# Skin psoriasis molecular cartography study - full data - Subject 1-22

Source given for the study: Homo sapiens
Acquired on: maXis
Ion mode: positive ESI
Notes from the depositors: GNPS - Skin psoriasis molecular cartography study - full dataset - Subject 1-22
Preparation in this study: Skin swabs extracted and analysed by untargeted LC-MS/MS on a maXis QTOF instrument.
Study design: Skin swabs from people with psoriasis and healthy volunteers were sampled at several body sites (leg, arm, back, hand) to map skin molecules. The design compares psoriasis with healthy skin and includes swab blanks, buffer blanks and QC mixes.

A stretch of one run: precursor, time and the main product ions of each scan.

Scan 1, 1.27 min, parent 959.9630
m/e	rel_int
959.9683	100.0
957.9875	8.4
885.0656	4.9
866.5750	12.9
852.6276	10.0
827.7867	16.2
821.1254	8.1
800.1891	7.1
768.9857	8.4
741.9777	12.6
719.6061	8.7
563.3787	1.9
540.6662	9.7
535.1381	19.1
399.8903	14.6
370.1028	15.5
287.0607	11.3

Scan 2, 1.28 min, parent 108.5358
m/e	rel_int
105.2827	5.0
104.8364	28.3
99.9446	16.7
98.5118	100.0
89.5175	55.8
87.0015	53.3

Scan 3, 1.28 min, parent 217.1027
m/e	rel_int
217.1060	100.0
205.0384	29.5
181.8215	10.7
176.9756	35.3
173.0805	41.0
159.9464	48.4
155.1110	43.4
125.0962	53.3
121.0998	14.8

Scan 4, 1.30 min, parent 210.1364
m/e	rel_int
195.1203	51.7
194.0760	37.3
193.1107	53.4
192.1064	42.4
191.0828	44.9
179.0684	51.7
175.0949	44.9
167.0636	39.0
155.0641	53.4
154.8067	14.4
150.0600	15.3
149.0566	100.0
133.0981	21.2

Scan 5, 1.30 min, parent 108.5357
m/e	rel_int
98.5839	2.6
98.5107	100.0
97.5131	17.1
89.5063	13.8
87.0056	18.7

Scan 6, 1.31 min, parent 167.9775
m/e	rel_int
167.9765	100.0
154.0631	54.8
151.1019	40.3
151.0748	79.8
150.0284	33.9
149.0414	28.2
144.9609	60.5
141.1117	39.5
130.9694	52.4
127.9518	50.0
126.9464	35.5
109.0653	32.3
109.0258	50.0
107.0669	50.0
80.9421	39.5

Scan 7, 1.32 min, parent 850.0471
m/e	rel_int
847.9846	14.8
835.6472	15.7
812.5749	10.7
810.0098	15.3
809.0001	36.1
808.9903	27.3
808.0004	100.0
806.2179	24.1
800.9657	21.8
764.8790	19.0
745.8005	16.2
707.7106	14.4
676.9815	15.7
675.9938	14.4
598.8079	17.6
549.7783	16.2
454.8326	18.1
431.9413	15.7
404.8711	18.5
390.0138	25.9
383.9523	9.7
227.9180	6.0

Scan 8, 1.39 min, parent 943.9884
m/e	rel_int
943.9915	100.0
938.1248	2.5
922.8194	7.4
898.3090	5.4
884.0247	5.6
815.1660	6.8
730.7891	2.3
552.3913	8.1
502.9492	7.9
486.5143	6.3
379.9813	11.5
346.9154	8.6
338.0968	7.6

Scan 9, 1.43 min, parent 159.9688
m/e	rel_int
159.9649	100.0
141.9535	24.1
131.9743	17.9
120.9751	30.2
113.9616	32.7
99.9366	24.7
97.9702	53.1
82.9431	35.8

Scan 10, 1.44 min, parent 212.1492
m/e	rel_int
201.0923	44.2
195.1226	100.0
188.9234	26.1
170.1871	11.6
170.0574	13.8
159.1128	31.9
149.0610	33.3
139.1091	36.2
135.0824	43.5
122.8915	25.4
83.0210	15.9

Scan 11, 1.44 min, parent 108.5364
m/e	rel_int
99.0562	21.5
98.8585	9.7
96.0054	64.5
90.9470	100.0

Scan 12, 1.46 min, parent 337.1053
m/e	rel_int
321.1706	34.9
321.0779	73.0
311.9182	38.1
259.0490	100.0
249.9412	39.7
234.9368	57.1
233.0726	63.5
211.1752	9.5
152.0830	30.1

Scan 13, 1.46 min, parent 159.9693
m/e	rel_int
159.9681	31.3
141.9573	77.1
131.9514	44.3
127.0067	35.1
125.9849	41.2
100.9287	35.1
97.9670	100.0

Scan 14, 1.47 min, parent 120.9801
m/e	rel_int
115.9019	43.7
105.0685	44.7
103.0568	38.8
102.9693	100.0
84.9584	46.6

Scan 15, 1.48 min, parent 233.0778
m/e	rel_int
233.0754	100.0
217.1066	57.8
208.0810	29.3
203.9352	33.6
199.0899	31.0
197.1620	28.4
173.9734	54.3

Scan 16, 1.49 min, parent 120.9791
m/e	rel_int
102.0321	48.6
93.0673	38.1
88.0209	44.8
84.9607	100.0

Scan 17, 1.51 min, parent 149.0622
m/e	rel_int
149.0614	100.0
113.9583	32.7
105.0319	44.2

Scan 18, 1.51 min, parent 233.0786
m/e	rel_int
233.0804	100.0
217.1244	32.4
217.1039	6.6
173.0865	31.9

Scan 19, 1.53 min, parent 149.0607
m/e	rel_int
149.0570	100.0
84.9576	61.5

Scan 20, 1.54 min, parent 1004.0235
m/e	rel_int
960.2034	24.4
951.8256	17.8
944.9951	40.0
944.3395	21.5
944.0662	28.9
943.9974	100.0
932.4280	24.4
922.4026	19.3
920.4294	24.4
920.3871	25.2
909.1857	23.7
899.8468	25.2
878.6364	45.2
864.7205	23.0
800.1325	25.9
774.6849	29.6
719.8405	51.9
655.7822	15.6
476.7418	51.1
453.2225	29.6
420.8046	24.4
107.9676	43.0

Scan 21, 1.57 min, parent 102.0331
m/e	rel_int
97.0289	100.0
88.0231	66.2
79.0165	84.2

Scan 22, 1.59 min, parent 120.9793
m/e	rel_int
120.9812	57.0
97.0256	100.0
88.0265	86.0
84.9594	54.8

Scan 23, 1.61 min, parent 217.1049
m/e	rel_int
217.1085	100.0
194.9547	40.0
183.1051	39.2
181.1224	32.8
174.9818	37.6
113.9668	28.8

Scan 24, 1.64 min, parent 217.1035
m/e	rel_int
217.1024	100.0
198.9612	54.5
183.1024	44.6
181.0798	44.6
174.9477	36.4
156.9586	32.7
147.9947	35.4
123.1098	26.4
121.1020	48.2
111.0444	49.1
107.0874	30.9
87.0408	51.8

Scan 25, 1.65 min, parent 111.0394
m/e	rel_int
111.0359	28.1
108.0142	96.9
99.0700	28.1
99.0109	100.0

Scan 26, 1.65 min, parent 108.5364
m/e	rel_int
99.0384	13.4
98.5760	10.1
98.5120	100.0
97.5116	59.0
90.9451	12.4

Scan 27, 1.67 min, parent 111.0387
m/e	rel_int
100.0300	85.9
99.0149	100.0
87.0036	70.7
78.0055	48.9

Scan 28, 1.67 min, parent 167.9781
m/e	rel_int
167.9786	100.0
154.9673	37.9
151.0965	23.5
134.0007	41.8
123.0787	32.7
116.9658	22.2

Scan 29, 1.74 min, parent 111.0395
m/e	rel_int
109.0422	33.3
107.9613	13.2
99.0135	73.6
96.0110	31.6
88.0227	37.4
88.0022	36.8
87.0034	100.0
79.0183	26.4

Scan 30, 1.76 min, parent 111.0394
m/e	rel_int
102.0301	22.5
99.8809	20.0
99.0122	100.0
97.0297	70.0
96.0091	71.2
91.0209	25.0
88.0227	90.0
87.0018	83.7

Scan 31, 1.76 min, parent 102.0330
m/e	rel_int
100.0299	48.4
97.0278	61.9
88.0209	37.3
79.0165	100.0

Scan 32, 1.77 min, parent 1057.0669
m/e	rel_int
1006.9590	19.8
946.0316	28.6
944.9849	26.2
943.9773	100.0
886.9698	17.5
789.9694	23.0
722.8565	19.8
704.6031	19.8
685.7708	4.8
250.1799	38.1
195.0600	48.4
136.0749	35.7
115.1049	37.3
83.0299	46.8

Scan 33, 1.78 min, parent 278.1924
m/e	rel_int
250.9383	27.1
243.1521	20.2
242.1426	38.8
233.1393	25.6
224.8995	31.0
224.1072	31.0
204.0914	34.9
178.8740	38.8
149.0193	44.2
117.0712	100.0
101.0565	34.9

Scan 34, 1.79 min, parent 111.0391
m/e	rel_int
99.0089	35.5
96.0072	100.0
87.0036	80.7
74.9751	69.3

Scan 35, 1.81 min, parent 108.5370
m/e	rel_int
98.5128	100.0
98.0142	42.8
88.0209	44.1
87.0037	57.2

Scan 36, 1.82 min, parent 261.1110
m/e	rel_int
261.1122	100.0
259.1738	63.8
167.1071	41.4
161.0569	30.2
143.1069	39.6
99.0443	28.4

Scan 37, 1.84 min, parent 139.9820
m/e	rel_int
139.9854	100.0
122.9752	51.1

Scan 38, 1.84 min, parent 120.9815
m/e	rel_int
120.9794	49.6
107.0257	60.2
97.0295	65.9
84.9550	100.0
82.9739	24.4
79.0219	44.7

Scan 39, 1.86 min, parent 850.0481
m/e	rel_int
811.0107	15.8
810.1674	15.8
808.9853	33.3
808.0613	28.7
807.9998	100.0
796.6049	22.8
793.2028	13.5
768.0208	17.0
740.0940	13.5
723.0227	15.2
714.0172	14.6
675.9674	29.2
655.9655	18.1
633.2687	15.2
584.9561	12.9
533.8004	18.1
461.0004	17.0
449.9485	18.1
409.0937	18.7
299.9333	22.8
286.0073	45.6
247.9307	24.6

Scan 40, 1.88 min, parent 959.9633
m/e	rel_int
959.9688	100.0
958.0247	20.0
957.9620	31.1
947.8734	23.7
901.3080	19.3
881.9922	24.4
857.8475	20.7
810.5407	23.7
783.3848	32.6
752.6394	33.3
661.0973	16.3
637.7689	44.4
578.9374	14.8
568.7275	34.1
429.8239	37.8
199.2021	22.2
185.9485	24.4

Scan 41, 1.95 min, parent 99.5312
m/e	rel_int
99.5296	100.0
96.0092	62.5
88.0340	62.5

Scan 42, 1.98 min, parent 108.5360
m/e	rel_int
105.5888	12.7
104.5293	15.0
98.5112	100.0
97.5173	20.2
95.0067	35.2
87.0037	20.2

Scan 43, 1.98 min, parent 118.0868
m/e	rel_int
118.0857	100.0
104.8954	3.3

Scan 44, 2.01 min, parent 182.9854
m/e	rel_int
177.9875	26.5
174.9844	22.6
165.0907	18.6
160.9700	23.9
160.2028	5.3
159.9701	100.0
158.9798	18.6
156.1382	11.9
155.0738	26.5
152.8857	27.4
143.9738	13.3
141.9620	23.0
113.9638	29.2
97.9670	29.2

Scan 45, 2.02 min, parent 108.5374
m/e	rel_int
98.5115	100.0
97.5189	41.5
97.0287	39.2
86.9981	5.1

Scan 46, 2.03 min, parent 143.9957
m/e	rel_int
125.9871	35.4
125.0917	100.0
84.9599	66.4

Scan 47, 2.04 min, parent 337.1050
m/e	rel_int
337.1068	100.0
332.0742	11.3
321.3308	14.9
319.1323	8.2
310.9149	10.3
224.0864	9.5
221.1204	13.3
204.0517	17.7
176.9754	13.3
154.1838	21.5
140.0696	12.3

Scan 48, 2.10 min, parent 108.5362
m/e	rel_int
99.1373	18.1
98.0929	58.3
87.0062	100.0

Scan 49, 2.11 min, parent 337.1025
m/e	rel_int
337.1035	100.0
335.2285	42.8
305.2311	29.1
255.1317	19.9
235.1015	29.6
206.0787	25.0
149.0121	39.8
141.1210	6.1
83.0210	23.0

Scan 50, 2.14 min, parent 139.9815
m/e	rel_int
139.9824	100.0
131.9559	47.3
120.9794	51.1
111.0170	40.5
102.9701	39.7
82.0333	49.6

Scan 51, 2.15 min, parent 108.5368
m/e	rel_int
100.2130	13.2
99.4938	11.2
99.4443	11.2
98.5779	4.9
98.5120	100.0
97.5188	36.6
89.9600	10.2
89.5061	30.2
87.0006	13.2
75.3560	23.4

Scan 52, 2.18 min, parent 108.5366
m/e	rel_int
95.0125	97.3
90.9469	62.6
87.0055	100.0
77.9967	85.4

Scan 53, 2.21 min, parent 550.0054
m/e	rel_int
547.9796	23.0
540.5084	29.8
532.0057	30.3
528.5129	36.0
527.9820	24.2
526.9906	100.0
526.4993	22.5
502.9978	22.5
481.1573	25.9
470.9945	32.0
442.8666	26.4
415.7749	20.8
411.8765	19.1
409.0491	30.3
384.4621	29.2
332.1972	21.4
315.1883	25.3
305.1752	28.1
278.8842	25.3
244.0953	19.1
242.8669	20.2
184.9521	20.8

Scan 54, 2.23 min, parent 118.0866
m/e	rel_int
118.0857	100.0
114.5809	20.6

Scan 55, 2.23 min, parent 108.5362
m/e	rel_int
106.2004	23.3
98.5106	100.0
97.6052	5.5
97.5149	28.8
96.9464	25.4
87.0074	36.9

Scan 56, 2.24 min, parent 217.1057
m/e	rel_int
194.9408	100.0
193.0993	52.7
190.1165	69.8
183.1078	90.8
175.9982	80.3
172.0984	72.4
143.0141	76.3
142.8430	88.2
141.0973	93.4
137.1278	48.7

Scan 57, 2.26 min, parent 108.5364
m/e	rel_int
105.0176	20.1
101.0266	14.7
98.5109	100.0
86.5056	19.5

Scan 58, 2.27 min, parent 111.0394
m/e	rel_int
109.0423	62.9
99.0134	91.1
97.0271	100.0
96.0014	16.1
90.0034	40.3
88.0247	54.8
87.0044	70.9

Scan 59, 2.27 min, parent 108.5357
m/e	rel_int
100.2090	8.2
98.5122	100.0
97.5189	19.7
95.5092	33.6
87.0018	22.9
84.0001	23.8
80.1783	9.0

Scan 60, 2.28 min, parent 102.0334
m/e	rel_int
100.0360	36.4
97.0306	100.0
90.8768	9.2
88.0713	12.9
88.0198	32.3
79.0166	31.3
